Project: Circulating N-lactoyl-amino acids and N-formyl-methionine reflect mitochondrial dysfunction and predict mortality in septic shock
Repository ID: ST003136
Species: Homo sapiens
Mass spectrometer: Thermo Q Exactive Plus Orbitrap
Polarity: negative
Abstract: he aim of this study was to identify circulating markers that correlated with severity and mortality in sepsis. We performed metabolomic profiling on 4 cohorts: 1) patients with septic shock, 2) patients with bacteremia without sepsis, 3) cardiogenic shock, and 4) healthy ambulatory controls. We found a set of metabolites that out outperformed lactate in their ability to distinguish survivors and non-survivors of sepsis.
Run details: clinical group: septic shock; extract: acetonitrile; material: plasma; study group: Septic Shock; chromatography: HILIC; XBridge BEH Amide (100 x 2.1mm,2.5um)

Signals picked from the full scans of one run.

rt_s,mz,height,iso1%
280,274.120,4.0e4,-
280,129.068,3.8e4,-
280,332.145,3.6e4,-
280,210.077,3.3e4,-
281,99.007,2.4e5,-
281,334.126,1.5e5,-
281,199.084,1.4e5,-
281,213.113,1.1e5,-
281,291.109,7.9e4,-
281,118.952,4.4e4,-
281,217.119,3.4e4,-
282,336.657,1.0e5,-
282,225.088,5.0e4,-
282,135.030,3.6e4,-
282,325.077,3.2e4,-
283,85.005,9.3e5,-
283,226.058,6.5e5,8
283,334.083,5.0e5,-
283,204.014,3.1e5,-
283,324.094,2.1e5,-
283,180.060,1.3e5,-
283,89.052,1.2e5,-
283,337.095,9.7e4,-
283,245.140,6.9e4,-
283,183.052,3.6e4,-
283,173.093,3.1e4,-
285,397.116,3.3e5,19
285,199.098,2.4e5,-
285,297.146,2.1e5,-
285,243.124,1.6e5,-
285,396.120,9.4e4,-
285,317.092,8.5e4,-
285,266.014,7.5e4,-
285,408.132,6.3e4,-
285,199.072,5.8e4,-
285,189.077,5.0e4,-
285,286.017,4.2e4,-
285,339.056,4.1e4,-
285,331.082,3.8e4,-
286,238.025,2.9e5,-
286,504.132,1.7e5,-
286,214.102,1.7e5,-
286,363.074,1.2e5,-
286,201.113,1.0e5,-
286,283.078,1.0e5,-
286,403.122,9.5e4,-
286,269.088,5.4e4,-
286,208.062,5.0e4,-
286,119.050,4.9e4,-
286,156.001,4.4e4,-
286,301.653,4.0e4,-
286,282.033,3.8e4,-
286,346.038,3.7e4,-
286,213.078,3.5e4,-
287,262.070,4.1e5,12
287,385.088,3.5e5,-
287,360.130,3.1e5,13
287,592.074,2.5e5,22
287,111.031,2.1e5,-
287,410.147,2.0e5,19
287,365.071,2.0e5,-
287,82.954,2.0e5,-
287,122.000,1.5e5,-
287,122.025,1.5e5,-
287,163.040,1.4e5,-
287,403.027,1.3e5,-
287,283.030,1.1e5,-
287,240.022,9.8e4,-
287,383.123,9.8e4,-
287,590.109,9.1e4,-
287,267.010,9.0e4,-
287,202.049,8.9e4,-
287,322.065,8.2e4,-
287,93.035,6.7e4,-
287,379.069,5.4e4,-
287,344.073,4.1e4,-
287,381.085,3.7e4,-
287,94.005,3.4e4,-
288,264.035,2.5e5,-
288,112.015,2.3e5,-
288,445.012,2.0e5,-
288,524.101,1.3e5,-
288,140.023,1.1e5,-
288,166.003,9.8e4,-
288,443.046,8.4e4,-
288,129.092,8.4e4,-
288,409.151,7.3e4,-
288,158.939,5.0e4,-
288,215.136,4.9e4,-
288,469.056,4.8e4,-
288,361.007,4.4e4,-
288,278.044,3.7e4,-
289,239.991,1.0e6,6
289,217.083,9.0e5,9
289,258.075,7.2e5,-
289,958.886,7.0e5,32
289,97.041,5.2e5,-
289,260.072,2.1e5,-
289,146.025,1.7e5,-
289,297.949,1.6e5,-
